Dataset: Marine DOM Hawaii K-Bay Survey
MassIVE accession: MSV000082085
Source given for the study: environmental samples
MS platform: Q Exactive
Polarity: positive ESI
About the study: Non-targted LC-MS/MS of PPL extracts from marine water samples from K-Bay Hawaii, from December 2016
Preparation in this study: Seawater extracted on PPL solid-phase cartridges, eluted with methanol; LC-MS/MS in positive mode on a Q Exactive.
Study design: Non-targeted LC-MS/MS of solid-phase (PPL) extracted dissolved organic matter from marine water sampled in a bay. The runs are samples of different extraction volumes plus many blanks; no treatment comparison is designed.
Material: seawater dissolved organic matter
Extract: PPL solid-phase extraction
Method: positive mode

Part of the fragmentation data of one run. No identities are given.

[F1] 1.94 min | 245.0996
TOP (> 70 %) | 245.0990
LOW (≤ 10 %) | 81.0700, 85.0285, 86.0965, 93.0700, 95.0491, 95.0854, 97.0646, 99.0442, 109.0651, 110.0599, 111.0441, 119.0860, 124.0215, 124.0755, 125.0599, 126.0553, 137.0596, 142.0498, 149.0598, 167.0706, 169.0971, 181.0862, 182.0806, 200.0912, 211.0605, 214.1051, 228.0863

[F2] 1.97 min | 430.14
TOP (> 70 %) | 349.0905, 395.0959
HIGH (30–70 %) | 259.0956, 285.1109, 303.1222, 331.1168, 350.0924, 377.0857, 377.1234, 413.1038
MID (10–30 %) | 111.0438, 141.0547, 187.1120, 201.0911, 243.1019, 247.0598, 303.0875, 321.0971, 331.0818, 335.1113, 341.1024, 349.1290, 350.1314, 359.0749, 359.1135, 367.1009, 367.1434, 413.1490

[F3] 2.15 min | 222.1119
TOP (> 70 %) | 222.1125
MID (10–30 %) | 119.0492, 163.0390, 176.1073, 178.1228, 204.1018
LOW (≤ 10 %) | 83.0493, 91.0541, 95.0490, 105.0697, 131.0853, 135.0444, 149.0231, 149.0957, 162.0909, 163.0744, 176.9801, 177.0542, 177.0905, 178.0857, 181.0972, 194.1179, 199.9964, 204.0651, 204.1195, 204.1388, 205.0993, 205.1346

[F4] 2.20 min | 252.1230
TOP (> 70 %) | 234.1126
MID (10–30 %) | 235.1129, 252.1231
LOW (≤ 10 %) | 93.0697, 104.1070, 105.0699, 107.0491, 107.0856, 121.1014, 124.0757, 135.0804, 147.0806, 161.0960, 162.0913, 188.1071, 189.0913, 190.0860, 192.1014, 193.0837, 206.1178, 207.1158, 208.0976, 216.1032, 234.0752, 235.1439, 236.0920

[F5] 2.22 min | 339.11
TOP (> 70 %) | 322.0924, 339.1120
HIGH (30–70 %) | 275.0972, 276.0865, 294.0981, 321.1058, 321.1442, 322.1294, 323.1212
MID (10–30 %) | 157.1012, 159.0808, 173.0960, 177.0909, 189.0910, 201.0909, 204.1023, 230.0818, 232.0970, 248.0928, 250.1076, 276.1229, 277.1161, 293.1096, 294.1354, 295.1281, 303.0926, 304.0818, 304.1187

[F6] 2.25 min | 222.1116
TOP (> 70 %) | 222.1125
MID (10–30 %) | 119.0492, 163.0391, 178.1227, 204.1018, 205.1342
LOW (≤ 10 %) | 91.0544, 93.0700, 95.0495, 105.0697, 121.0650, 131.0857, 133.1013, 135.0446, 149.0231, 149.0601, 162.0906, 163.0751, 176.1065, 176.9807, 177.0538, 177.0908, 178.0862, 187.1227, 199.9963, 204.0662, 204.1389, 205.0990

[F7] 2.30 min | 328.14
TOP (> 70 %) | 293.1047, 311.1176, 328.1393
HIGH (30–70 %) | 95.0492, 98.0600, 111.0443, 119.0857, 125.0599, 147.0808, 149.0600, 159.0806, 163.0756, 177.0910, 191.0701, 201.0908, 205.0866, 219.0650, 247.0959, 264.0879, 264.1229, 265.1064, 266.1021, 292.0824, 292.1190, 294.0984, 310.0921, 310.1299, 312.1079

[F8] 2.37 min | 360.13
TOP (> 70 %) | 279.0855, 325.0909
HIGH (30–70 %) | 135.0802, 147.0800, 151.0754, 175.0749, 177.0903, 189.0909, 191.0698, 205.0856, 215.0695, 217.0854, 219.0650, 233.0806, 233.1173, 243.1013, 251.0905, 261.0753, 261.1116, 289.0693, 289.1063, 297.0973, 307.0797, 307.1164, 325.1269, 326.0906, 343.0949, 343.1316

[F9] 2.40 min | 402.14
TOP (> 70 %) | 321.0969, 349.0918, 367.1020
HIGH (30–70 %) | 175.0746, 191.0700, 231.1015, 257.0802, 275.0916, 293.1019, 303.0864, 303.1217, 331.0803, 331.1170, 339.1052, 349.1293, 367.1407, 368.1032, 385.1058
MID (10–30 %) | 205.0856, 219.1012, 229.0860, 233.0802, 243.1029, 247.0962, 257.1173, 261.0750, 285.0755, 322.0979

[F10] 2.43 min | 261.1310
TOP (> 70 %) | 261.1307
LOW (≤ 10 %) | 79.0544, 95.0491, 95.0857, 123.0803, 126.0550, 163.0756, 168.0655, 209.0806, 227.0924, 237.9084, 244.1337

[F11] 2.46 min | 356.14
TOP (> 70 %) | 275.0912, 293.1035, 321.0976, 339.1096
HIGH (30–70 %) | 95.0492, 135.0804, 173.0963, 177.0911, 187.0752, 187.1116, 201.0909, 205.0865, 229.0861, 231.1021, 233.0811, 247.0963, 275.1273, 294.0970, 303.0912, 303.1176, 311.1170, 320.0768, 320.1133, 321.1351, 322.0926, 338.0869, 338.1243, 340.1066

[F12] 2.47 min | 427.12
TOP (> 70 %) | 347.1143, 393.1196
HIGH (30–70 %) | 255.1014, 285.1117, 301.1072, 319.1181, 329.1019, 365.1226, 375.1062, 392.1014, 409.1152, 410.1077, 410.1490, 411.1334
MID (10–30 %) | 125.0597, 185.0962, 213.0911, 229.0857, 241.0856, 243.1013, 273.1124, 285.0761, 333.0980, 345.0988, 347.0748, 364.1040, 391.1053, 392.1405

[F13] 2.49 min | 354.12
TOP (> 70 %) | 291.0857, 319.1227, 337.0948, 337.1394, 354.1182
HIGH (30–70 %) | 157.1012, 159.0809, 173.0961, 175.0759, 187.0750, 189.0911, 201.0904, 203.1067, 217.0862, 227.1062, 245.0802, 245.1165, 246.1128, 263.0922, 273.0772, 273.1125, 290.1030, 291.1255, 309.1043, 309.1481, 319.0858, 336.1061, 338.1248

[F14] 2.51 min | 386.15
TOP (> 70 %) | 351.1078
HIGH (30–70 %) | 231.1010, 259.0953, 287.0907, 305.1016, 323.1143, 333.0972, 369.1175
MID (10–30 %) | 99.0441, 109.0647, 185.0963, 201.0906, 213.0914, 215.1067, 217.0860, 243.1013, 245.0807, 261.1135, 277.1064, 287.1273, 306.1003, 323.0761, 324.1097, 333.1341, 341.1313, 351.1446, 352.1063, 368.1351

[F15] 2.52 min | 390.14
TOP (> 70 %) | 149.0235
MID (10–30 %) | 167.0340, 224.0671, 242.0776
LOW (≤ 10 %) | 154.0499, 161.0963, 173.0962, 196.0721, 217.0863, 263.0909, 273.1142, 291.0864, 291.1227, 309.0969, 327.1044, 337.0907, 337.1265, 345.1408, 355.0999, 373.1392

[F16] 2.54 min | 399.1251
TOP (> 70 %) | 347.1128, 365.1257, 382.1117
HIGH (30–70 %) | 111.0441, 201.0909, 213.0914, 227.1070, 229.0861, 257.0807, 259.0968, 271.0956, 273.1119, 275.0914, 289.1070, 301.1061, 317.1024, 319.0806, 319.1188, 335.1124, 336.1086, 337.1295, 363.1096, 364.1045, 365.0815, 381.1244, 383.0985, 383.1414, 399.1253

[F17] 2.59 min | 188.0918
TOP (> 70 %) | 142.0863
HIGH (30–70 %) | 146.0812
MID (10–30 %) | 96.0444, 100.0393, 114.0550, 142.0499, 170.0814, 188.0918
LOW (≤ 10 %) | 100.0757, 102.0914, 128.0705, 143.0902, 147.0851

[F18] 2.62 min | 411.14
TOP (> 70 %) | 377.1258, 393.1237, 394.1079
HIGH (30–70 %) | 197.0960, 199.0754, 213.0912, 225.0914, 229.0860, 229.1226, 239.1065, 241.0864, 267.1016, 285.1118, 302.1041, 303.1244, 331.0798, 331.1188, 347.1179, 348.1073, 349.1323, 359.1140, 375.1072, 376.1003, 376.1425, 377.0868, 394.1618, 395.0978, 395.1392

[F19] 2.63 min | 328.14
TOP (> 70 %) | 89.0599, 283.1741, 293.1025, 310.1294, 311.1135, 328.1429
HIGH (30–70 %) | 83.0493, 133.0860, 159.0809, 175.0755, 177.0909, 187.0753, 191.0699, 201.0910, 203.1061, 205.0854, 219.1000, 229.0864, 247.0957, 265.0702, 265.1055, 266.1010, 275.0908, 292.0835, 292.1163, 310.0912, 312.1084
MID (10–30 %) | 175.1118

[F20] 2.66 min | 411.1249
TOP (> 70 %) | 393.1217, 394.1111, 411.1236
HIGH (30–70 %) | 111.0442, 147.0805, 213.0912, 227.1069, 241.0864, 257.1174, 271.0972, 285.1122, 301.1076, 329.1031, 330.1004, 331.1200, 347.1164, 348.1106, 349.1325, 366.1177, 375.1112, 376.0998, 376.1435, 377.0869, 377.1252, 395.1400
MID (10–30 %) | 239.1065, 259.0964, 313.1064

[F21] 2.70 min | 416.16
TOP (> 70 %) | 317.1016, 363.1081, 381.1208
HIGH (30–70 %) | 243.1020, 289.1069, 335.1127, 345.0967, 353.0876, 353.1261, 363.1461, 381.0810, 399.1300
MID (10–30 %) | 95.0490, 111.0442, 137.0598, 189.0908, 201.0903, 217.0864, 229.0862, 245.0809, 245.1171, 261.1119, 271.0958, 273.1116, 299.0901, 321.0964, 336.1128, 382.1208

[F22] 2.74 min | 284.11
TOP (> 70 %) | 284.1127
HIGH (30–70 %) | 175.0753, 177.0907, 221.0805, 266.1000, 267.1327
MID (10–30 %) | 105.0695, 107.0857, 109.0645, 131.0847, 147.0797, 149.0954, 151.0746, 156.1015, 165.0545, 179.0696, 193.0856, 203.0706, 203.1058, 220.0963, 222.1114, 238.1069, 239.0904, 239.1386, 240.1218, 249.0738, 249.1116, 267.0811

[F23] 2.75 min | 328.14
TOP (> 70 %) | 89.0598, 247.0957, 265.1082, 283.1736, 293.1031, 310.1296, 311.1140, 328.1439
HIGH (30–70 %) | 109.0646, 131.0855, 133.0859, 147.0804, 159.0808, 161.0961, 177.0910, 189.0911, 201.0909, 203.1060, 205.0848, 219.1015, 229.0860, 264.0876, 266.1035, 275.0913, 275.1278, 292.0812, 310.0921, 312.1070

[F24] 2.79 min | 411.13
TOP (> 70 %) | 377.1242, 393.1184, 394.1085, 395.1377, 411.1268
HIGH (30–70 %) | 95.0491, 213.0918, 215.1075, 227.1069, 239.1069, 241.1226, 257.1176, 285.1120, 301.1078, 303.1234, 313.1064, 329.1033, 331.1184, 347.1113, 348.1106, 349.1306, 359.1122, 365.1258, 366.1220, 375.1063, 376.1010, 376.1425, 394.1638

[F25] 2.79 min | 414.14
TOP (> 70 %) | 333.0968, 361.1294, 379.0991, 397.1088
HIGH (30–70 %) | 215.1072, 245.0804, 259.0943, 261.1128, 269.1168, 271.0966, 273.1119, 287.0909, 287.1265, 289.1078, 297.1109, 305.1010, 315.0899, 315.1218, 333.1335, 343.1184, 351.1079, 351.1450, 361.0894, 379.1454, 380.0960, 396.1302
MID (10–30 %) | 109.0648, 227.1065

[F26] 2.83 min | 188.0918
TOP (> 70 %) | 142.0863
HIGH (30–70 %) | 146.0811
MID (10–30 %) | 96.0443, 100.0393, 102.0914, 114.0550, 128.0705, 142.0499, 170.0812, 188.0916
LOW (≤ 10 %) | 100.0756, 143.0900, 147.0849

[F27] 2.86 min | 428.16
TOP (> 70 %) | 329.1017, 347.1135, 393.1182
HIGH (30–70 %) | 257.1172, 259.0963, 273.1117, 301.1063, 319.1172, 347.1503, 357.0956, 365.1239, 375.1051, 375.1444, 394.1194, 411.1310
MID (10–30 %) | 99.0440, 111.0441, 189.0906, 215.1074, 227.1063, 241.0853, 245.0817, 283.0960, 285.1123, 311.0909, 329.1384, 357.1345, 366.1208

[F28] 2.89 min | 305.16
TOP (> 70 %) | 305.1562
LOW (≤ 10 %) | 95.0492, 109.0646, 143.0856, 163.0756, 179.0699, 199.1123, 225.0763, 253.0706, 253.1072, 261.1248, 271.0808, 287.1353, 288.0877, 288.1253, 288.1609

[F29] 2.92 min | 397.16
TOP (> 70 %) | 362.1274, 363.1043, 380.1376
HIGH (30–70 %) | 189.0912, 199.1117, 201.0910, 215.1070, 227.1069, 243.1017, 255.1016, 271.0966, 273.1120, 299.0912, 299.1270, 315.1229, 316.1192, 317.1036, 333.0981, 334.1302, 335.1154, 344.1154, 345.0970, 345.1345, 361.1337, 363.1501, 379.1066, 379.1487, 381.1147

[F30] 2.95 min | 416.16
TOP (> 70 %) | 335.1127, 363.1068, 381.1174
HIGH (30–70 %) | 227.1072, 289.1061, 299.0907, 307.1176, 317.1019, 345.0962, 353.1252, 363.1450, 382.1191, 399.1254
MID (10–30 %) | 109.0650, 111.0442, 147.0800, 163.0756, 175.0753, 201.0914, 217.0860, 229.0865, 247.0963, 257.0817, 271.0964, 321.0970, 335.0749, 336.1128, 345.1337

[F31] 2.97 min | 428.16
TOP (> 70 %) | 347.1130, 393.1160
HIGH (30–70 %) | 301.1059, 329.1017, 365.1240, 375.1059, 411.1292
MID (10–30 %) | 99.0440, 109.0649, 111.0441, 197.0969, 203.1066, 213.0918, 229.0864, 231.1013, 245.0807, 257.1182, 259.0959, 273.1115, 287.0911, 319.1178, 329.1387, 357.0966, 357.1336, 375.1455, 393.1568, 394.1194, 410.1443

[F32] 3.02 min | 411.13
TOP (> 70 %) | 331.1181, 347.1150, 359.1125, 377.1267, 393.1183, 394.1079, 395.1356
HIGH (30–70 %) | 201.0905, 213.0917, 215.1068, 227.1060, 241.1221, 243.1018, 255.1008, 273.1124, 285.1119, 301.1058, 303.1229, 313.1068, 319.1181, 329.1013, 329.1399, 330.0996, 348.1101, 349.1316, 376.0983, 376.1426, 394.1607

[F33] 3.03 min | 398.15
TOP (> 70 %) | 317.1018, 363.1052, 381.1173
HIGH (30–70 %) | 83.0494, 111.0439, 227.1065, 229.0867, 243.1018, 245.1176, 271.0958, 273.1120, 289.1066, 299.0908, 299.1278, 317.1386, 335.1130, 345.0979, 345.1295, 363.1513, 364.1077, 380.1363
MID (10–30 %) | 173.0960, 187.0749, 199.0750, 213.0909, 275.0916, 335.1507, 353.1270

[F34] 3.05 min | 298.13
TOP (> 70 %) | 298.1281
HIGH (30–70 %) | 280.1180
MID (10–30 %) | 93.0701, 107.0857, 119.0854, 123.0805, 124.0756, 145.1012, 147.0803, 161.0959, 163.0392, 163.0750, 165.0909, 175.0756, 189.0906, 191.1067, 192.1023, 193.0854, 207.0996, 217.0858, 224.1287, 234.1127, 235.0956, 236.0921, 238.1067, 252.1229, 263.0882, 281.1044

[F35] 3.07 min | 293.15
TOP (> 70 %) | 293.1496
HIGH (30–70 %) | 276.1231
MID (10–30 %) | 230.1171, 248.1273, 258.1124, 275.1383, 276.0872
LOW (≤ 10 %) | 107.0855, 110.0600, 124.0755, 131.0856, 133.1014, 145.1013, 159.0805, 159.1171, 161.0964, 173.0964, 187.1116, 188.1071, 201.0909, 204.1020, 230.0812, 232.1331, 247.1438, 248.0934, 249.1245, 275.1007, 277.1192

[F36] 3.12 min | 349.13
TOP (> 70 %) | 349.1346
HIGH (30–70 %) | 331.1246, 332.1134
MID (10–30 %) | 95.0490, 105.0699, 109.0649, 125.0599, 145.1010, 147.0805, 157.1012, 169.1010, 185.0965, 187.0756, 189.0913, 201.0910, 225.1270, 243.1014, 257.1173, 267.1010, 285.1127, 286.1086, 297.0952, 303.1267, 304.1158, 305.1488, 331.1637, 332.1552, 332.1865

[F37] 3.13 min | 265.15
TOP (> 70 %) | 247.1441
HIGH (30–70 %) | 248.1278
MID (10–30 %) | 219.1497, 230.1176, 248.0918, 248.1478
LOW (≤ 10 %) | 119.0855, 123.0803, 124.0759, 131.0855, 133.1013, 161.0961, 162.0910, 173.0964, 174.0912, 176.1069, 202.0861, 202.1231, 204.1015, 206.0813, 206.1178, 219.1147, 220.0962, 220.1331, 220.1527, 229.1327, 234.1123, 247.1062

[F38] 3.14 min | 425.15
TOP (> 70 %) | 345.1341, 390.1152, 391.1438, 407.1386, 408.1253
HIGH (30–70 %) | 83.0494, 227.1071, 229.1231, 243.1015, 255.1009, 269.1167, 273.1124, 287.0923, 299.1276, 327.1227, 345.0983, 355.1190, 361.0915, 361.1301, 362.1242, 363.1088, 373.0915, 373.1295, 389.1250, 391.0938, 408.1721, 409.1148, 409.1560

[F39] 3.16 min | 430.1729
TOP (> 70 %) | 331.1181, 349.1293, 377.1243, 395.1385
HIGH (30–70 %) | 95.0492, 111.0440, 201.0908, 205.0858, 215.1066, 217.0864, 241.1225, 243.1021, 271.0969, 285.1120, 303.1229, 313.1064, 335.1123, 349.0912, 359.1143, 367.0986, 367.1397, 395.0963, 413.1491
MID (10–30 %) | 99.0439, 137.0597, 229.0864, 377.0849, 396.1381

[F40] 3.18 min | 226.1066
TOP (> 70 %) | 137.0598, 208.0968, 226.1076
HIGH (30–70 %) | 181.0857
MID (10–30 %) | 81.0700, 93.0701, 95.0856, 107.0854, 109.0648, 121.0647, 121.1014, 123.0799, 135.0806, 139.0757, 163.0756, 163.1116, 167.0702, 191.0696, 209.0808, 209.0995
LOW (≤ 10 %) | 79.0545, 83.0492, 124.0758, 137.0962, 138.0633, 145.1012, 180.1017, 191.1066

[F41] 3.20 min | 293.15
TOP (> 70 %) | 293.1492
HIGH (30–70 %) | 276.1230
MID (10–30 %) | 124.0758, 230.1175, 248.1268, 258.1110, 275.1379, 276.0872
LOW (≤ 10 %) | 83.0494, 119.0857, 138.0911, 145.1010, 147.0918, 152.0708, 159.0804, 159.1169, 162.0917, 173.0958, 174.0915, 187.1114, 202.0865, 216.1029, 234.1126, 248.0930, 249.1242, 261.1238, 262.1079, 275.1013

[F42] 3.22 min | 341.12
TOP (> 70 %) | 324.1083, 341.1222
HIGH (30–70 %) | 119.0855, 123.0793, 161.0963, 187.1117, 189.0909, 203.0696, 203.1062, 215.1058, 217.0852, 233.1173, 259.0958, 261.1115, 277.1077, 278.1042, 295.1156, 296.1133, 305.1041, 306.0979, 307.1176, 323.1162, 324.1452, 325.1299
MID (10–30 %) | 173.0959, 201.0916, 235.0942, 289.1067

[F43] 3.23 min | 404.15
TOP (> 70 %) | 323.1132, 369.1152
HIGH (30–70 %) | 95.0492, 109.0648, 111.0440, 125.0598, 147.0805, 151.0756, 179.0704, 215.1069, 217.0864, 227.1067, 259.0966, 277.1070, 287.0923, 287.1282, 295.1187, 305.1009, 305.1368, 333.0959, 333.1324, 341.1244, 351.1079, 359.1569, 370.1203, 387.1129, 387.1508
MID (10–30 %) | 163.0760

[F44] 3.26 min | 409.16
TOP (> 70 %) | 391.1459, 392.1327
HIGH (30–70 %) | 109.0648, 173.0958, 185.0964, 201.0905, 213.0906, 227.1068, 243.1012, 255.1018, 285.1132, 318.1370, 327.1233, 328.1219, 329.1027, 345.0966, 345.1361, 346.1308, 347.1168, 347.1530, 363.1086, 364.1432, 373.1309, 374.1255, 375.1063, 391.1033, 393.1145, 393.1614

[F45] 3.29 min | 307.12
TOP (> 70 %) | 289.1153, 289.1527, 290.1023, 291.1333
HIGH (30–70 %) | 83.0493, 95.0494, 101.0597, 119.0857, 124.0757, 140.0708, 145.1013, 147.0808, 154.0863, 159.0805, 173.0959, 187.1118, 194.0812, 201.0904, 215.1067, 218.1183, 244.0967, 247.1084, 261.1208, 262.1056, 263.1402, 264.1963, 276.1443, 290.1379

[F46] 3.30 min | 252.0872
TOP (> 70 %) | 252.0866
MID (10–30 %) | 104.1071, 190.0860, 234.0761, 234.1120
LOW (≤ 10 %) | 83.0493, 93.0701, 105.0699, 119.0856, 121.0646, 124.0760, 125.0837, 133.0648, 133.1009, 135.0804, 145.1010, 147.0799, 161.0961, 164.1071, 175.0752, 189.0900, 192.1021, 206.0811, 207.1015, 208.0979, 235.1439, 236.0914, 236.1285

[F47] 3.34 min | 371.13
TOP (> 70 %) | 319.1172, 337.1283
HIGH (30–70 %) | 89.0598, 133.0859, 173.0957, 189.0909, 201.0910, 203.1068, 217.0862, 219.1019, 245.1174, 247.0958, 261.1123, 273.1115, 289.1066, 291.0860, 291.1222, 307.1182, 308.1127, 309.0959, 309.1328, 335.1103, 336.1092, 337.0909, 353.1252, 354.1171, 355.1002, 355.1400

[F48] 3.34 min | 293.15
TOP (> 70 %) | 293.1489
HIGH (30–70 %) | 276.1228
MID (10–30 %) | 124.0757, 154.0495, 230.1177, 247.1426, 248.1274, 258.1122, 275.1379, 276.0875
LOW (≤ 10 %) | 136.0392, 136.0757, 138.0916, 159.0804, 159.1171, 173.0963, 175.1116, 176.1072, 187.1120, 204.1017, 216.1026, 232.1332, 234.1115, 243.1126, 248.0897, 249.1251, 261.1224, 275.0989

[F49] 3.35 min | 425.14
TOP (> 70 %) | 425.1402
HIGH (30–70 %) | 227.1066, 255.1015, 299.1274, 315.1230, 327.1232, 343.1193, 345.1346, 361.1309, 362.1255, 373.1288, 389.1259, 390.1160, 391.0931, 391.1442, 407.1357, 408.1258, 409.1555
MID (10–30 %) | 83.0494, 95.0493, 109.0650, 213.0908, 243.1011, 253.1221, 257.1172, 269.1167, 297.1114, 301.1067

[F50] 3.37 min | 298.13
TOP (> 70 %) | 298.1290
HIGH (30–70 %) | 119.0853, 145.1013, 147.0801, 161.0958, 175.0754, 189.0913, 191.1066, 193.0857, 207.1003, 208.0967, 217.0863, 235.0959, 236.0916, 263.0907, 280.1180, 281.1047, 281.1437
MID (10–30 %) | 93.0700, 105.0701, 107.0854, 121.1010, 135.0805, 163.0757, 252.1235, 253.1079, 254.1020, 263.1273

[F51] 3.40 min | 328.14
TOP (> 70 %) | 219.1020, 247.0956, 265.1075, 293.1018, 311.1150, 328.1422
HIGH (30–70 %) | 99.0441, 109.0649, 117.0546, 135.0803, 147.0806, 157.1012, 159.0804, 161.0962, 163.0750, 175.1114, 177.0907, 191.1052, 201.0910, 203.1067, 205.0858, 229.1222, 275.0964, 275.1270, 292.1188, 293.1385, 310.1292, 311.1514
